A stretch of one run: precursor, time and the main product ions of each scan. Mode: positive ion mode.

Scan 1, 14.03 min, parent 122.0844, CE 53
(122.084, 17)
(105.070, 7)
(75.076, 100)

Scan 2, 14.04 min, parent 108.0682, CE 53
(81.045, 100)
(63.000, 56)

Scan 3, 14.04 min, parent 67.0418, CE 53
(57.803, 83)
(55.433, 90)
(54.438, 80)
(53.920, 90)
(53.457, 76)
(51.661, 83)
(50.156, 100)

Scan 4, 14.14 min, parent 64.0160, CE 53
(64.019, 100)
(52.462, 24)

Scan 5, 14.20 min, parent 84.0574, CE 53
(84.056, 100)
(56.050, 51)

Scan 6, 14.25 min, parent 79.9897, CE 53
(75.413, 91)
(67.762, 100)
(66.827, 92)
(60.282, 99)
(60.085, 87)
(51.572, 91)

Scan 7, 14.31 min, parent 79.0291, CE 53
(79.029, 14)
(52.019, 100)

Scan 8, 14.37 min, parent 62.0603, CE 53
(62.060, 100)

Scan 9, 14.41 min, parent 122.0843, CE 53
(122.085, 17)
(105.070, 11)
(95.049, 2)
(92.002, 3)
(75.076, 100)

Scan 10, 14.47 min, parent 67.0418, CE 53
(58.139, 100)
(56.322, 90)

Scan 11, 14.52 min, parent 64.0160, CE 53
(64.018, 100)
(57.073, 44)

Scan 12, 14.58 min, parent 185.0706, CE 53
(126.003, 34)
(125.000, 52)
(105.110, 6)
(99.989, 2)
(98.984, 100)
(87.100, 96)
(86.097, 3)
(72.076, 33)
(71.073, 10)
(61.084, 13)
(60.081, 9)
(59.069, 5)
(58.065, 4)
(57.053, 7)
(56.050, 4)

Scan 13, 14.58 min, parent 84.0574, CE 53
(84.056, 100)
(56.050, 70)

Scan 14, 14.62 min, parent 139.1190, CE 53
(121.040, 13)
(92.110, 100)
(75.090, 7)
(74.087, 11)

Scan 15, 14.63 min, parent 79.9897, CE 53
(78.266, 100)
(54.427, 84)

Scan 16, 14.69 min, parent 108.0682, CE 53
(74.575, 83)
(67.041, 100)
(63.000, 77)
(53.650, 76)
(52.542, 67)

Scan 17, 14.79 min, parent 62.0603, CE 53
(62.060, 100)

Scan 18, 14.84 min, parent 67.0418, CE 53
(59.604, 100)

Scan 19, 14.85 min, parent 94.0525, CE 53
(75.386, 60)
(69.643, 61)
(62.377, 62)
(58.919, 53)
(52.019, 100)

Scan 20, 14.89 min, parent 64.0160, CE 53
(64.018, 100)
(55.362, 40)
(50.901, 36)

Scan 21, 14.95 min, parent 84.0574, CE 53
(84.056, 74)
(56.050, 100)

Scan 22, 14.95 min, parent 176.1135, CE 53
(129.105, 100)
(111.081, 45)
(98.077, 8)
(70.065, 5)

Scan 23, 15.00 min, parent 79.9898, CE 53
(70.124, 99)
(68.298, 98)
(62.593, 88)
(61.767, 100)
(60.132, 90)
(52.019, 99)
(51.468, 80)

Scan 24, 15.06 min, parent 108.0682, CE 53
(105.271, 54)
(88.624, 45)
(63.000, 100)

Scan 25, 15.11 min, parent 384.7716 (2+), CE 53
(384.773, 100)
(284.186, 3)
(248.867, 4)
(202.108, 18)
(198.883, 3)
(145.050, 6)
(128.107, 4)
(123.117, 12)
(102.091, 47)
(99.044, 7)
(92.004, 4)
(85.065, 4)
(84.081, 34)
(81.070, 24)
(79.065, 3)
(79.054, 8)
(73.028, 5)
(70.065, 7)
(67.054, 5)
(62.060, 5)
(58.065, 6)
(57.070, 4)

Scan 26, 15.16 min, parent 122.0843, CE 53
(122.084, 23)
(105.070, 23)
(79.054, 4)
(75.076, 100)
(71.089, 3)

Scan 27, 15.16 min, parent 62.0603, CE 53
(62.060, 100)
(55.509, 7)

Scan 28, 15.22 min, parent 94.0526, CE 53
(85.455, 55)
(69.894, 61)
(64.615, 64)
(57.483, 53)
(52.019, 100)

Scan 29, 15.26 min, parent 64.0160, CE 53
(64.018, 100)

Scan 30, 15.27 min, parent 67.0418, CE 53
(62.900, 100)

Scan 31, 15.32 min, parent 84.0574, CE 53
(84.056, 100)
(75.022, 49)
(60.939, 54)
(56.050, 87)

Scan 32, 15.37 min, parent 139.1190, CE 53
(107.902, 8)
(101.865, 10)
(93.045, 10)
(92.110, 100)
(89.937, 9)
(74.087, 16)

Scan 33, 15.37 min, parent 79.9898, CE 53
(75.582, 88)
(55.853, 74)
(53.854, 100)

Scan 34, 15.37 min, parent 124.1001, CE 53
(77.091, 100)
(59.068, 26)

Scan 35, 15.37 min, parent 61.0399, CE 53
(61.084, 57)
(61.040, 100)
(61.029, 30)

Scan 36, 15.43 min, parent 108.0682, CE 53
(84.121, 51)
(74.043, 42)
(63.000, 100)

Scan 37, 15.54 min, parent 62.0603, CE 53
(62.060, 100)
(59.699, 7)
(54.407, 8)
(53.705, 7)
(53.484, 7)
(53.094, 7)
(52.260, 8)

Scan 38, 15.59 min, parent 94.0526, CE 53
(92.005, 61)
(88.076, 56)
(53.026, 63)
(52.019, 100)

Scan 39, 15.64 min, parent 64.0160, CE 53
(64.018, 100)
(55.986, 45)
(51.200, 44)

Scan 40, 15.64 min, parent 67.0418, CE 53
(60.530, 92)
(60.091, 100)
(58.704, 88)
(51.241, 81)

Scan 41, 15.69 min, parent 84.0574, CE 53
(84.056, 100)
(56.050, 67)

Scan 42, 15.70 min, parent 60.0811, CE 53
(60.081, 100)
(60.056, 4)
(60.045, 6)

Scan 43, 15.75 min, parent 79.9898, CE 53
(63.723, 79)
(53.733, 100)
(52.264, 82)

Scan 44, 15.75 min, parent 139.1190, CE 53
(121.040, 40)
(92.110, 100)
(74.087, 17)

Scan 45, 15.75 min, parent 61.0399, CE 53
(61.084, 71)
(61.040, 100)
(61.029, 23)

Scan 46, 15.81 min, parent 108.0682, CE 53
(99.393, 49)
(92.005, 58)
(73.169, 51)
(63.000, 100)
(55.443, 45)
(53.782, 44)

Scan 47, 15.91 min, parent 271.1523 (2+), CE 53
(325.695, 5)
(315.203, 6)
(299.871, 4)
(271.153, 16)
(264.064, 5)
(227.103, 4)
(199.107, 6)
(175.873, 4)
(166.416, 4)
(164.507, 4)
(146.412, 4)
(129.103, 7)
(99.856, 4)
(92.860, 4)
(92.002, 5)
(84.081, 23)
(84.044, 6)
(70.065, 100)

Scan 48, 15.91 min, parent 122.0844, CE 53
(122.084, 18)
(105.070, 26)
(92.004, 9)
(79.054, 5)
(75.076, 100)

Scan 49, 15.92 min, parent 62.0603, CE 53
(62.060, 100)
(57.560, 9)
(57.224, 8)
(56.616, 8)
(55.302, 9)

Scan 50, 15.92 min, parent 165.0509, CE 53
(161.114, 21)
(118.079, 42)
(116.150, 20)
(92.006, 32)
(92.000, 40)
(89.068, 20)
(77.091, 100)
(59.068, 28)

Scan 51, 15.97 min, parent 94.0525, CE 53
(94.053, 63)
(66.968, 45)
(56.931, 40)
(52.019, 100)

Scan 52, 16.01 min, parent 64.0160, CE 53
(64.018, 100)
(54.166, 54)
(51.136, 58)
(50.536, 58)

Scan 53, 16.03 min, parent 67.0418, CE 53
(50.448, 100)
(49.999, 96)

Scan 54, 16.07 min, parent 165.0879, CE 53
(165.088, 18)
(118.079, 100)
(102.071, 7)
(100.056, 19)
(89.068, 31)
(88.060, 13)
(87.052, 6)
(77.091, 3)
(73.060, 3)
(60.057, 13)

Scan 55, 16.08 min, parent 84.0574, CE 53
(84.055, 100)
(56.050, 98)

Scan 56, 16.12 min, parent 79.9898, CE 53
(75.952, 92)
(71.611, 86)
(62.115, 100)
(61.423, 85)
(57.351, 79)

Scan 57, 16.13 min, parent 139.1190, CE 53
(121.040, 16)
(92.110, 100)
(69.760, 11)
(58.464, 9)
(58.319, 9)
(54.091, 8)

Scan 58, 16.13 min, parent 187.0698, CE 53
(187.070, 100)
(92.000, 48)
(70.065, 84)

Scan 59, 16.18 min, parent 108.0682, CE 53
(92.005, 100)
(92.000, 87)
(63.000, 64)

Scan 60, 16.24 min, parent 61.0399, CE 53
(61.452, 12)
(61.085, 70)
(61.040, 100)
(61.029, 24)

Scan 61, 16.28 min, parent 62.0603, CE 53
(62.060, 100)
(59.410, 10)

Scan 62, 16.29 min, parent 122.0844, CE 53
(122.085, 16)
(110.877, 4)
(105.070, 23)
(95.049, 7)
(75.076, 100)

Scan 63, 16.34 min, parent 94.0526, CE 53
(77.864, 44)
(77.087, 58)
(54.298, 41)
(52.019, 100)
(51.190, 43)

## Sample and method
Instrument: Thermo Q Exactive Orbitrap
Run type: pooled QC
Run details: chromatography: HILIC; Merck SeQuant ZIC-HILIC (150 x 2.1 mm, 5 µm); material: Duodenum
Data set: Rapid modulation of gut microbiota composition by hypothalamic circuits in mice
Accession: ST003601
